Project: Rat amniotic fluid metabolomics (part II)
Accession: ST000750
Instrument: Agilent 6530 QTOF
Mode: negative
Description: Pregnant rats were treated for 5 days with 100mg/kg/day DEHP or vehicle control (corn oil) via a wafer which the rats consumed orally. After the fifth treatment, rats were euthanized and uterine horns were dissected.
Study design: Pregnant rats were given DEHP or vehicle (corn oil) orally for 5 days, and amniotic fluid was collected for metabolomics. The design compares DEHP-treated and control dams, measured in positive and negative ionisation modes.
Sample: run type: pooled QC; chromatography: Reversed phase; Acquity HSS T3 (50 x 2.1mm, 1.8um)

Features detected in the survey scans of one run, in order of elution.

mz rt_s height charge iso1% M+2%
901.546 1477 1.2e3 1 54 -
905.680 1477 1.2e3 - - -
927.687 1477 1.2e3 1 52 -
830.573 1477 1.2e3 1 45 -
860.538 1477 1.1e3 - - -
953.698 1477 1.1e3 1 69 -
411.239 1477 1.1e3 - - -
762.559 1477 1.0e3 1 66 -
307.194 1477 9.7e2 - - -
670.471 1477 4.3e3 1 50 16
790.513 1477 4.2e3 1 52 -
160.842 1477 4.0e3 - - -
164.836 1477 1.9e3 - - -
560.217 1477 1.8e3 - - -
179.898 1477 1.1e3 - - -
562.287 1477 1.0e3 - - -
550.186 1478 2.9e3 1 35 -
810.580 1478 2.3e3 - - -
808.606 1478 2.1e3 1 55 -
818.627 1479 1.7e3 - - -
840.534 1480 1.7e3 - - -
914.537 1480 3.7e3 1 51 -
851.630 1480 2.1e3 - - -
976.506 1481 4.1e3 1 46 19
836.541 1481 2.9e3 1 49 -
698.910 1481 1.6e3 - - -
982.525 1481 1.5e3 1 62 31
898.495 1481 1.3e3 1 61 40
838.525 1481 1.2e3 - - -
698.515 1481 9.5e2 1 49 -
864.519 1481 1.4e3 1 54 -
966.484 1481 1.3e3 - - -
904.516 1482 1.4e3 - - -
586.498 1482 1.4e3 1 50 -
489.213 1482 1.0e3 - - -
148.931 1482 1.5e3 - - -
184.899 1483 1.3e3 - - -
209.921 1483 9.6e2 - - -
182.900 1483 2.1e3 - - -
348.950 1483 1.3e3 - - -
221.906 1483 1.0e3 - - -
381.261 1484 1.3e3 - - -
896.557 1484 1.1e3 - - -
140.899 1484 9.3e2 - - -
207.924 1484 2.4e3 - - -
232.920 1484 1.2e3 - - -
393.153 1484 1.1e3 - - -
878.489 1484 1.0e3 1 64 -
174.870 1484 9.9e2 - - -
191.861 1484 9.9e2 - - -
184.897 1485 1.5e3 - - -
818.543 1485 1.1e3 1 59 -
369.240 1485 1.1e3 - - -
830.580 1485 9.3e2 - - -
816.523 1485 2.5e3 - - -
194.926 1485 1.6e3 - - -
946.484 1485 1.0e3 - - -
884.513 1485 1.0e3 - - -
812.582 1486 4.3e3 1 57 -
880.572 1486 1.1e3 - - -
801.612 1486 1.5e3 - - -
716.525 1487 3.1e3 1 46 14
788.581 1487 1.0e3 - - -
379.268 1488 2.5e3 - - -
992.495 1488 1.5e3 1 54 -
724.527 1488 1.2e3 1 40 -
925.513 1488 1.0e3 - - -
890.524 1489 2.0e3 - - -
540.312 1489 1.3e3 1 48 -
215.956 1489 1.0e3 - - -
940.550 1489 4.6e3 1 52 21
862.543 1489 4.1e3 1 52 40
165.897 1489 1.6e3 - - -
211.917 1489 1.5e3 - - -
428.187 1490 2.9e3 - - -
115.956 1490 2.3e3 - - -
391.288 1490 2.2e3 1 27 -
930.525 1490 1.7e3 1 52 -
403.164 1490 1.4e3 - - -
924.506 1490 1.4e3 - - -
113.989 1490 1.0e3 - - -
171.948 1490 9.7e2 - - -
159.948 1491 2.7e3 - - -
203.972 1491 2.4e3 - - -
171.138 1491 2.3e3 - - -
148.933 1491 1.8e3 - - -
348.947 1491 1.4e3 1 36 -
221.902 1491 1.1e3 - - -
192.928 1492 3.3e3 - - -
227.201 1492 2.6e3 - - -
209.920 1492 1.1e3 - - -
846.586 1492 9.5e2 - - -
777.612 1492 4.3e3 - - -
138.895 1492 2.9e3 - - -
778.600 1492 2.7e3 1 39 -
845.597 1492 1.3e3 - - -
193.943 1492 1.2e3 - - -
767.579 1492 1.0e3 - - -
790.541 1493 3.0e3 1 51 -
184.899 1493 1.5e3 - - -
193.856 1493 1.2e3 - - -
232.920 1493 1.1e3 - - -
827.629 1493 1.1e3 - - -
859.528 1493 1.1e3 - - -
215.870 1493 9.5e2 - - -
838.598 1494 4.4e3 1 52 -
877.643 1494 1.9e3 - - -
748.529 1494 3.0e3 1 49 -
226.976 1494 1.1e3 - - -
140.901 1494 1.1e3 - - -
221.905 1494 1.0e3 - - -
177.846 1494 9.5e2 - - -
946.579 1495 1.7e3 1 64 31
194.925 1495 1.5e3 - - -
195.811 1495 1.2e3 - - -
369.239 1495 1.0e3 - - -
198.931 1495 1.6e3 - - -
165.894 1495 1.4e3 - - -
191.861 1495 1.3e3 - - -
278.876 1495 1.1e3 - - -
833.521 1496 3.0e3 - - -
179.842 1496 1.0e3 - - -
256.236 1496 1.6e3 - - -
902.516 1498 1.5e3 1 51 44
221.903 1498 1.1e3 - - -
834.526 1499 4.3e3 1 51 -
231.931 1499 2.6e3 - - -
896.499 1499 1.4e3 - - -
857.546 1499 3.3e3 - - -
980.536 1499 1.2e3 - - -
85.947 1499 1.1e3 - - -
429.189 1499 1.1e3 - - -
171.945 1500 1.1e3 - - -
974.523 1500 1.1e3 1 57 65
984.549 1501 4.8e3 1 59 22
173.958 1501 4.7e3 - - -
990.565 1501 3.7e3 1 57 -
912.552 1501 2.7e3 1 49 48
941.540 1501 1.7e3 - - -
134.887 1501 3.3e3 - - -
165.897 1501 1.7e3 - - -
847.565 1501 1.4e3 - - -
762.562 1501 1.0e3 1 48 34
571.496 1502 1.8e3 1 31 50
456.218 1502 1.6e3 - - -
180.972 1502 1.3e3 - - -
667.472 1502 1.0e3 1 66 -
790.595 1502 4.3e3 1 51 62
742.539 1502 2.6e3 1 54 -
429.192 1502 1.1e3 - - -
198.929 1502 9.5e2 - - -
888.557 1503 2.1e3 1 60 48
696.488 1504 3.5e3 1 65 22
148.931 1504 1.4e3 - - -
774.544 1504 1.2e3 1 59 -
403.167 1504 1.1e3 - - -
960.549 1504 2.9e3 1 50 -
966.566 1504 2.4e3 1 58 -
820.563 1505 4.6e3 1 57 44
956.536 1505 1.1e3 1 52 58
853.643 1505 1.8e3 - - -
172.869 1505 1.8e3 - - -
916.538 1505 1.1e3 1 87 35
175.958 1506 9.5e2 - - -
381.374 1506 1.1e3 - - -
193.945 1506 1.0e3 - - -
880.607 1507 1.8e3 1 52 24
184.899 1507 1.2e3 - - -
174.870 1509 1.4e3 - - -
857.523 1509 3.1e3 1 55 -
818.558 1509 1.4e3 - - -
148.937 1509 1.3e3 - - -
881.590 1509 9.4e2 1 46 -
764.581 1510 3.6e3 1 47 -
699.475 1510 1.5e3 - - -
218.956 1510 1.4e3 - - -
768.524 1510 1.4e3 1 46 -
278.891 1510 1.1e3 - - -
260.906 1510 9.3e2 - - -
750.545 1510 4.9e3 1 49 17
832.574 1511 1.2e3 - - -
174.873 1511 9.8e2 - - -
130.878 1512 1.7e3 - - -
149.919 1512 1.5e3 - - -
833.522 1513 3.9e3 - - -
533.292 1513 1.5e3 - - -
230.873 1513 1.5e3 - - -
904.505 1514 1.4e3 1 60 25
972.491 1514 1.3e3 1 59 -
842.531 1515 2.6e3 1 52 -
910.521 1515 1.5e3 - - -
440.888 1516 1.4e3 - - -
675.477 1516 1.1e3 1 45 52
268.851 1516 1.0e3 - - -
508.876 1516 1.0e3 - - -
260.904 1518 1.2e3 - - -
574.222 1518 1.1e3 - - -
858.572 1518 2.5e3 1 43 -
780.570 1518 1.4e3 1 50 40
576.219 1518 1.0e3 1 31 -
